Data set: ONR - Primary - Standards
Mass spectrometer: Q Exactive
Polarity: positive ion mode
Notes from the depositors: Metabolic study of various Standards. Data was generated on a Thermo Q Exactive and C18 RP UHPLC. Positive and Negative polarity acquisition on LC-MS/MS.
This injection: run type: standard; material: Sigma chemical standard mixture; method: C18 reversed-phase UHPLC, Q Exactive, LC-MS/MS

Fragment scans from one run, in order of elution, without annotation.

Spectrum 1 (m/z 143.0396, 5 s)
120.024 [1000]; 84.960 [434]; 97.008 [222]; 102.970 [93]; 102.013 [82]; 78.997 [54]; 60.987 [27]; 120.981 [20]; 143.040 [17]; 121.027 [15]

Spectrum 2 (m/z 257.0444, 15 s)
216.018 [1000]; 234.029 [507]; 188.023 [359]; 84.960 [243]; 206.034 [191]; 198.007 [117]; 170.013 [115]; 234.951 [103]; 86.060 [63]; 56.965 [55]; 102.970 [33]; 152.002 [32]; 224.044 [31]; 217.021 [28]; 68.050 [27]; 235.032 [24]; 216.951 [23]; 257.045 [22]; 187.076 [20]

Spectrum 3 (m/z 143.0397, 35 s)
120.024 [1000]; 84.960 [342]; 97.008 [231]; 102.013 [74]; 78.997 [60]; 102.970 [58]; 60.987 [30]; 143.040 [18]; 120.981 [17]; 118.967 [17]; 60.958 [16]; 84.044 [13]

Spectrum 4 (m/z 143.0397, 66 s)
120.024 [1000]; 84.960 [396]; 97.008 [261]; 102.013 [80]; 102.970 [68]; 78.997 [55]; 60.987 [23]; 60.958 [20]; 120.981 [17]; 143.040 [15]; 121.027 [11]

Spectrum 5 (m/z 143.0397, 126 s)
120.024 [1000]; 97.008 [256]; 84.960 [237]; 102.013 [76]; 78.997 [65]; 102.970 [47]; 79.018 [31]; 60.958 [27]; 60.987 [27]; 121.027 [19]; 143.040 [18]; 88.023 [16]; 120.981 [15]

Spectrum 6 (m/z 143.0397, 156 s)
120.024 [1000]; 97.008 [255]; 84.960 [186]; 79.018 [127]; 102.013 [82]; 78.997 [67]; 88.023 [48]; 60.958 [37]; 102.971 [28]; 60.987 [28]; 143.040 [27]; 70.013 [25]; 121.027 [17]; 56.965 [13]

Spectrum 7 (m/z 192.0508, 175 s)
169.035 [1000]; 151.024 [260]; 169.052 [258]; 168.056 [245]; 170.035 [140]; 171.031 [117]; 150.045 [77]; 151.042 [72]; 167.056 [49]; 152.024 [40]; 153.021 [26]; 168.984 [24]; 149.045 [23]

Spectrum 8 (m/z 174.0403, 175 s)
169.035 [1000]; 150.014 [432]; 122.019 [343]; 168.984 [340]; 151.024 [249]; 151.939 [65]; 99.003 [55]; 132.004 [51]; 64.013 [40]

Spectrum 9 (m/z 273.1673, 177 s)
273.167 [1000]; 208.955 [141]; 232.927 [109]; 250.940 [45]; 136.882 [25]; 70.079 [21]

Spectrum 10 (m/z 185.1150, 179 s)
84.960 [1000]; 185.115 [533]; 143.997 [153]; 102.970 [143]; 125.987 [53]; 162.007 [42]; 120.965 [27]; 60.958 [21]; 108.953 [20]

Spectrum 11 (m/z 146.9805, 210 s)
123.964 [1000]; 124.015 [880]; 122.019 [260]; 123.023 [212]; 64.928 [180]; 97.007 [133]; 102.989 [126]; 105.954 [73]; 130.029 [71]; 142.025 [60]; 64.955 [53]; 146.980 [46]; 128.951 [43]

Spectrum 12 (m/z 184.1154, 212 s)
84.960 [1000]; 60.958 [615]; 95.016 [282]; 81.070 [208]; 161.099 [207]; 118.967 [207]; 143.997 [178]; 79.021 [161]; 101.984 [151]; 162.008 [149]; 77.006 [72]; 93.037 [70]; 102.970 [65]; 125.986 [59]; 61.011 [50]; 113.964 [46]; 119.995 [45]; 129.169 [42]; 85.107 [32]

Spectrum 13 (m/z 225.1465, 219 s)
225.147 [1000]; 101.950 [395]; 162.008 [339]; 160.987 [116]; 84.960 [110]; 119.960 [79]; 160.918 [78]; 202.831 [70]; 143.996 [60]; 59.969 [60]; 56.936 [43]

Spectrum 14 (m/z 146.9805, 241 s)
123.964 [1000]; 124.015 [749]; 122.020 [207]; 64.928 [169]; 97.008 [114]; 123.023 [99]; 64.955 [95]; 130.029 [58]; 142.025 [49]; 129.070 [36]; 78.997 [25]; 91.055 [23]; 56.965 [19]; 50.940 [17]

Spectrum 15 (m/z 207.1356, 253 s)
84.960 [1000]; 143.997 [215]; 125.986 [163]; 102.970 [147]; 120.981 [38]; 207.137 [24]; 184.969 [19]; 149.060 [18]

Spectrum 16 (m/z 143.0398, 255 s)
120.024 [1000]; 79.018 [380]; 97.008 [242]; 88.023 [158]; 84.960 [101]; 60.958 [100]; 70.013 [83]; 102.013 [76]; 78.997 [61]; 56.965 [33]; 60.987 [29]; 143.039 [23]; 102.970 [15]; 121.027 [15]

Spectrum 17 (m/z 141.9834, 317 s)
120.024 [1000]; 79.018 [979]; 118.968 [521]; 88.023 [480]; 70.013 [228]; 97.008 [208]; 60.958 [185]; 59.931 [115]; 56.965 [96]; 102.013 [95]; 113.964 [84]; 72.938 [84]; 78.997 [63]; 75.100 [57]; 58.961 [51]; 100.957 [29]; 90.948 [29]; 74.097 [20]; 60.045 [20]; 141.985 [17]; 56.943 [17]; 59.961 [17]; 97.028 [13]; 60.987 [13]; 100.025 [13]; 131.975 [12]

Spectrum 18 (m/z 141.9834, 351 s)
118.967 [1000]; 120.024 [775]; 79.018 [705]; 88.023 [379]; 60.958 [221]; 59.931 [170]; 70.013 [163]; 97.007 [159]; 113.964 [110]; 72.937 [109]; 56.965 [89]; 58.961 [82]; 75.100 [77]; 90.948 [75]; 100.957 [64]; 60.045 [39]; 56.943 [29]; 102.013 [27]; 78.997 [24]; 119.970 [23]; 60.987 [18]; 131.974 [17]; 95.069 [16]

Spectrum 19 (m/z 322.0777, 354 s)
299.061 [1000]; 283.030 [162]; 300.061 [117]; 281.050 [113]; 73.047 [14]; 89.060 [13]; 91.057 [13]; 267.001 [13]; 282.052 [12]; 189.153 [12]; 240.942 [12]; 284.030 [11]

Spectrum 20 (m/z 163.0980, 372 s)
100.024 [1000]; 163.098 [710]; 140.030 [320]; 113.964 [310]; 118.035 [275]; 82.014 [209]; 140.972 [151]; 139.982 [148]; 131.975 [123]; 121.958 [99]; 72.937 [61]; 105.033 [54]; 123.079 [43]; 116.966 [36]; 123.041 [34]; 80.931 [32]; 90.948 [31]; 50.053 [20]

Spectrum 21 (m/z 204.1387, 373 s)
113.964 [1000]; 204.139 [692]; 131.974 [360]; 72.937 [81]; 139.982 [36]; 121.958 [32]; 154.990 [32]; 56.965 [26]; 163.099 [24]; 187.100 [23]; 90.948 [19]; 97.992 [16]; 150.913 [16]

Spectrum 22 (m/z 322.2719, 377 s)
322.272 [1000]; 296.340 [64]; 240.922 [63]; 307.269 [63]; 238.990 [62]; 109.037 [56]; 74.873 [56]; 51.045 [48]

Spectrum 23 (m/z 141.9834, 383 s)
79.018 [1000]; 88.023 [381]; 118.968 [306]; 120.024 [236]; 70.013 [216]; 60.958 [95]; 56.965 [73]; 97.007 [61]; 59.931 [52]; 75.100 [45]; 72.938 [41]; 113.964 [34]; 58.961 [32]; 100.957 [14]; 141.984 [13]; 60.045 [12]; 56.943 [11]; 61.008 [11]; 74.097 [11]

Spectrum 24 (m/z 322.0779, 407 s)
299.062 [1000]; 300.063 [153]; 283.029 [140]; 281.050 [110]; 180.838 [19]; 82.013 [18]; 73.047 [17]; 50.045 [16]; 88.942 [15]

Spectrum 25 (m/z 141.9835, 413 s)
79.018 [1000]; 88.023 [456]; 70.013 [220]; 118.968 [156]; 56.965 [89]; 59.931 [39]; 120.024 [34]; 60.958 [33]; 75.100 [20]; 97.028 [18]; 72.937 [15]

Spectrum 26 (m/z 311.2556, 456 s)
311.256 [1000]; 109.101 [143]; 69.070 [131]; 123.117 [83]; 95.086 [70]; 191.179 [68]; 97.101 [67]; 56.984 [59]; 70.061 [49]

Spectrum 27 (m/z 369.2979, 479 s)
369.298 [1000]; 324.326 [118]; 86.060 [80]; 316.343 [71]; 294.942 [58]; 58.952 [54]; 159.008 [53]; 78.993 [50]; 54.892 [50]

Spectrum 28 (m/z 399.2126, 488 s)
399.211 [1000]; 57.070 [577]; 195.970 [62]; 156.138 [58]; 143.010 [52]; 353.870 [49]; 95.125 [45]

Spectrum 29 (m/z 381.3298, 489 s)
381.331 [1000]; 145.043 [203]; 129.048 [156]; 364.056 [31]; 114.991 [31]; 239.784 [29]; 127.121 [29]

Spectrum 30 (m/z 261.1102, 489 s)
261.109 [1000]; 68.920 [165]; 53.053 [148]; 52.039 [139]

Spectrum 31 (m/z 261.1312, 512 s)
261.132 [1000]; 58.066 [53]; 193.094 [39]; 50.979 [37]; 50.028 [35]

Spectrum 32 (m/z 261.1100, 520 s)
261.108 [1000]; 144.988 [143]; 87.954 [133]; 210.029 [127]; 87.018 [120]; 54.932 [107]; 50.909 [103]

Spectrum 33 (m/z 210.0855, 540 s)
128.951 [1000]; 146.961 [646]; 117.959 [173]; 168.076 [108]; 119.957 [98]; 151.048 [96]; 152.007 [50]; 150.066 [43]; 125.069 [42]; 118.961 [36]; 169.978 [36]; 135.970 [35]; 109.076 [29]; 150.103 [26]; 151.012 [26]; 87.978 [24]; 116.010 [21]; 55.935 [20]

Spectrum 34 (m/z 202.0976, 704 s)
113.964 [1000]; 131.974 [392]; 163.097 [99]; 162.103 [95]; 154.990 [92]; 72.937 [56]; 163.086 [48]; 112.967 [46]; 186.103 [30]; 121.076 [29]; 122.071 [28]; 90.948 [28]; 187.099 [26]; 162.066 [23]; 164.081 [20]; 176.117 [20]; 176.080 [20]; 123.055 [19]; 135.091 [19]; 161.107 [15]; 161.081 [15]; 177.113 [15]; 111.968 [14]; 159.091 [14]; 130.977 [12]; 177.100 [12]; 160.086 [12]; 124.087 [12]

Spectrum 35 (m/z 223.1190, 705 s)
155.975 [1000]; 200.972 [911]; 177.957 [707]; 164.082 [395]; 153.959 [366]; 137.964 [198]; 156.983 [192]; 181.109 [124]; 102.948 [116]; 159.946 [107]; 163.087 [97]; 223.122 [91]; 182.962 [83]; 142.967 [79]; 174.993 [68]; 125.964 [56]; 180.112 [51]; 132.959 [45]; 178.991 [40]; 114.948 [37]; 84.938 [37]; 121.076 [37]; 139.098 [34]; 164.119 [32]; 141.959 [32]; 182.092 [30]; 163.098 [29]; 119.951 [28]
